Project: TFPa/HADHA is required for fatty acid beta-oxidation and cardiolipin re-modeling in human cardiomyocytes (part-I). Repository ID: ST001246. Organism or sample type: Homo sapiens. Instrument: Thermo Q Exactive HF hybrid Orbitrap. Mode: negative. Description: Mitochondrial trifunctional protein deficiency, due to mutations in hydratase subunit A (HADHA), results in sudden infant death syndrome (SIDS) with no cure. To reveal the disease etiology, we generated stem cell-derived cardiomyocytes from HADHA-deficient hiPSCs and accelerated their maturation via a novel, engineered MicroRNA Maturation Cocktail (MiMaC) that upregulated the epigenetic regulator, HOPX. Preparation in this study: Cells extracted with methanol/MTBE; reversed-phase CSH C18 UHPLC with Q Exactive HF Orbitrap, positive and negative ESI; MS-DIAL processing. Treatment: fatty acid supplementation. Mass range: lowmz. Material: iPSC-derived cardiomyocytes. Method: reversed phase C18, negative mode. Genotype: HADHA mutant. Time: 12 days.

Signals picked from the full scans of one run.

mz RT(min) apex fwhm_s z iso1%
144.0557 4.18 3.2e5 70 - -
114.9351 4.18 2.4e5 6 - -
199.1699 4.18 2.0e5 4 - -
288.0308 4.18 1.8e5 35 - -
847.4445 4.18 1.5e5 2 - -
137.8908 4.18 1.4e5 3 - -
102.9308 4.18 1.3e5 4 - -
367.2441 4.19 9.9e5 4 1 23
127.0001 4.19 9.0e5 44 - -
146.9649 4.19 3.0e5 3 - -
212.0933 4.19 2.5e5 19 - -
160.9729 4.19 2.1e5 6 - -
109.0395 4.20 4.0e5 71 - -
121.0283 4.20 1.4e5 12 - -
786.5303 4.21 9.4e5 9 1 46
766.5041 4.21 5.6e5 4 1 45
867.5412 4.21 2.0e5 4 1 73
112.9844 4.21 1.9e5 18 - -
451.3108 4.21 1.8e5 3 - -
202.9868 4.21 1.6e5 9 - -
675.3905 4.21 1.4e5 7 - -
871.5354 4.21 1.2e6 3 1 52
445.3690 4.21 1.1e6 3 1 47
784.5147 4.21 7.7e5 9 1 46
843.5403 4.21 5.0e5 3 1 56
255.0727 4.21 1.6e5 8 - -
771.5193 4.22 9.6e5 4 1 60
855.5380 4.23 3.1e5 4 - -
212.1321 4.24 8.2e5 12 - -
272.0962 4.24 1.3e5 13 - -
873.4604 4.25 9.6e5 4 1 53
193.3836 4.25 3.4e5 4 - -
114.9350 4.25 2.1e5 4 - -
193.3892 4.25 1.7e5 4 - -
193.6347 4.25 1.4e5 3 - -
856.5417 4.25 1.5e5 2 - -
735.5672 4.26 2.0e5 4 1 55
537.3804 4.26 1.4e5 2 - -
459.3694 4.27 1.3e6 3 1 26
792.5187 4.27 1.9e5 5 1 49
869.5563 4.28 1.5e6 3 1 46
833.5204 4.28 8.8e5 3 1 83
120.0555 4.28 4.5e5 13 - -
488.4111 4.28 2.3e5 4 - -
156.0557 4.28 1.6e5 23 - -
806.5533 4.28 1.4e5 4 1 76
212.0969 4.28 1.3e5 2 - -
935.5676 4.28 3.6e5 3 1 48
136.8905 4.28 3.2e5 6 - -
873.5667 4.28 3.0e5 3 1 56
849.5664 4.28 2.4e5 6 1 56
880.5338 4.28 1.6e5 2 1 60
788.5020 4.28 1.4e5 2 - -
836.5369 4.28 1.4e5 2 - -
417.3379 4.29 2.2e5 3 - -
114.9350 4.30 2.3e5 5 - -
967.5550 4.31 2.0e5 4 1 55
941.5382 4.31 1.4e5 2 - -
146.0237 4.32 1.4e5 5 - -
133.0396 4.33 1.4e5 2 - -
747.5672 4.34 7.9e5 3 1 46
733.5516 4.34 2.3e5 3 1 71
393.2845 4.34 1.7e5 9 - -
680.4672 4.34 1.6e5 2 - -
136.0505 4.34 1.3e5 11 - -
909.5514 4.35 1.1e6 4 1 57
695.4665 4.35 2.8e5 6 1 55
302.0886 4.35 2.5e5 22 - -
759.5020 4.35 2.1e5 4 1 47
779.5930 4.35 1.9e5 2 1 43
443.3529 4.35 1.9e5 4 - -
345.1375 4.35 1.6e5 18 - -
823.5512 4.35 9.1e5 3 - -
824.5488 4.35 8.5e5 5 1 36
158.9381 4.35 1.3e5 3 - -
461.3638 4.36 1.8e5 5 - -
211.2257 4.36 1.4e5 4 - -
507.3690 4.37 7.8e5 4 1 40
212.1340 4.37 6.8e5 3 - -
521.3851 4.38 6.2e5 4 1 41
913.5734 4.38 8.6e5 4 1 25
734.4990 4.38 8.5e5 4 1 41
114.9350 4.38 2.3e5 4 - -
134.0348 4.38 2.1e5 6 - -
917.5392 4.38 2.0e5 3 1 84
101.2859 4.38 1.8e5 3 - -
935.4609 4.39 4.1e5 3 1 38
208.8838 4.39 2.7e5 3 - -
856.5124 4.39 1.9e5 3 1 81
710.4777 4.39 1.8e5 4 - -
723.4975 4.39 1.8e5 2 - -
208.8900 4.39 1.5e5 3 - -
889.5765 4.39 1.5e5 4 - -
420.3230 4.39 1.5e5 5 - -
212.1299 4.40 8.1e5 5 - -
391.3583 4.40 1.8e5 3 - -
671.4673 4.40 1.6e5 2 - -
171.1018 4.40 1.3e5 13 - -
311.1687 4.41 2.2e5 11 - -
171.1380 4.41 1.7e5 3 - -
968.5569 4.42 1.7e5 6 - -
985.4766 4.42 1.1e6 5 - -
875.5828 4.42 1.6e5 2 - -
221.3946 4.43 6.3e5 4 - -
221.6385 4.43 6.1e5 4 - -
221.6455 4.43 3.4e5 4 - -
672.4167 4.43 1.8e5 6 - -
212.0999 4.43 1.7e5 3 - -
854.2251 4.43 1.5e5 1 - -
797.5359 4.43 1.4e5 2 - -
886.0859 4.43 1.4e5 3 - -
221.3876 4.44 1.2e6 4 2 15
212.1332 4.44 8.1e5 5 - -
777.5777 4.44 5.8e5 4 1 51
212.0210 4.44 5.3e5 4 - -
886.0416 4.44 3.2e5 4 - -
883.5343 4.44 2.5e5 3 1 28
212.0556 4.45 2.2e5 8 - -
212.0183 4.45 8.3e5 3 - -
885.0706 4.46 3.6e5 3 - -
139.0059 4.46 2.5e5 7 - -
721.5047 4.47 9.5e5 4 1 43
986.4790 4.47 7.3e5 5 - -
967.5545 4.47 3.3e5 5 - -
736.4935 4.47 2.0e5 4 - -
393.2951 4.47 2.0e5 3 - -
864.5775 4.48 9.2e5 4 1 56
703.5531 4.48 2.7e5 4 1 46
212.0933 4.49 2.5e5 7 - -
272.0962 4.49 1.4e5 8 - -
163.1119 4.50 2.9e5 27 - -
212.0171 4.51 8.5e5 14 1 10
471.3847 4.51 1.8e5 4 - -
269.2486 4.51 1.7e5 8 - -
215.8969 4.51 1.5e5 11 - -
814.5622 4.51 1.2e6 5 1 47
825.5671 4.51 1.2e6 4 - -
445.3690 4.51 3.8e5 3 1 33
832.5125 4.51 2.8e5 6 - -
186.8797 4.51 2.0e5 4 - -
313.0786 4.53 8.4e5 3 1 21
165.0400 4.53 5.0e5 3 - -
240.0583 4.53 2.1e5 2 - -
241.0563 4.53 1.7e5 2 - -
1022.6632 4.53 1.4e5 2 - -
155.0703 4.53 1.3e5 6 - -
847.4445 4.54 1.0e6 4 1 55
223.0279 4.54 4.9e5 3 - -
450.3151 4.54 3.6e5 8 - -
1082.6855 4.54 2.7e5 3 1 53
877.2164 4.54 2.1e5 2 1 66
142.0400 4.54 1.9e5 6 - -
403.3065 4.54 1.9e5 9 - -
658.4011 4.54 1.6e5 2 - -
826.5661 4.55 9.7e5 6 1 44
132.0556 4.55 2.8e5 10 - -
116.0242 4.55 1.9e5 8 - -
782.4968 4.55 1.8e5 4 - -
833.5162 4.55 1.6e5 5 - -
840.5773 4.55 1.4e6 4 1 56
109.0395 4.55 3.0e5 11 - -
419.3200 4.56 4.0e5 8 - -
114.9351 4.56 2.2e5 8 - -
211.2280 4.56 1.9e5 5 - -
212.9261 4.56 1.9e5 4 - -
134.0348 4.56 1.6e5 9 - -
135.0348 4.56 1.6e5 10 - -
255.0726 4.56 1.4e5 7 - -
344.1355 4.57 6.7e5 8 1 18
106.0398 4.57 4.5e5 8 - -
132.0192 4.57 4.4e5 10 - -
139.0059 4.57 2.5e5 2 - -
858.5273 4.57 2.2e5 4 1 72
302.0887 4.57 2.2e5 7 - -
212.0557 4.57 2.1e5 3 - -
899.5658 4.57 1.5e5 2 - -
473.3848 4.57 1.5e5 2 - -
393.2847 4.57 1.5e5 6 - -
145.0508 4.57 1.4e5 6 - -
871.5719 4.58 1.0e6 5 1 52
134.8935 4.58 7.5e5 4 - -
873.5466 4.58 3.7e5 3 1 59
845.5567 4.58 2.1e5 2 - -
808.5128 4.58 2.1e5 7 1 61
487.4009 4.58 2.0e5 2 - -
367.2442 4.58 1.7e5 3 - -
282.2520 4.58 1.6e5 3 1 23
394.2630 4.58 1.6e5 3 - -
159.0665 4.58 1.6e5 8 - -
157.0510 4.58 1.5e5 7 - -
215.8995 4.58 1.4e5 6 - -
136.8905 4.58 3.0e5 2 - -
212.0966 4.58 1.4e5 12 - -
797.5351 4.61 1.0e6 3 1 49
824.5461 4.61 6.3e5 6 - -
790.5530 4.61 4.0e5 5 1 28
851.5834 4.61 3.4e5 4 - -
843.5861 4.62 2.7e5 6 - -
750.5764 4.62 2.4e5 4 - -
765.5951 4.62 2.1e5 3 - -
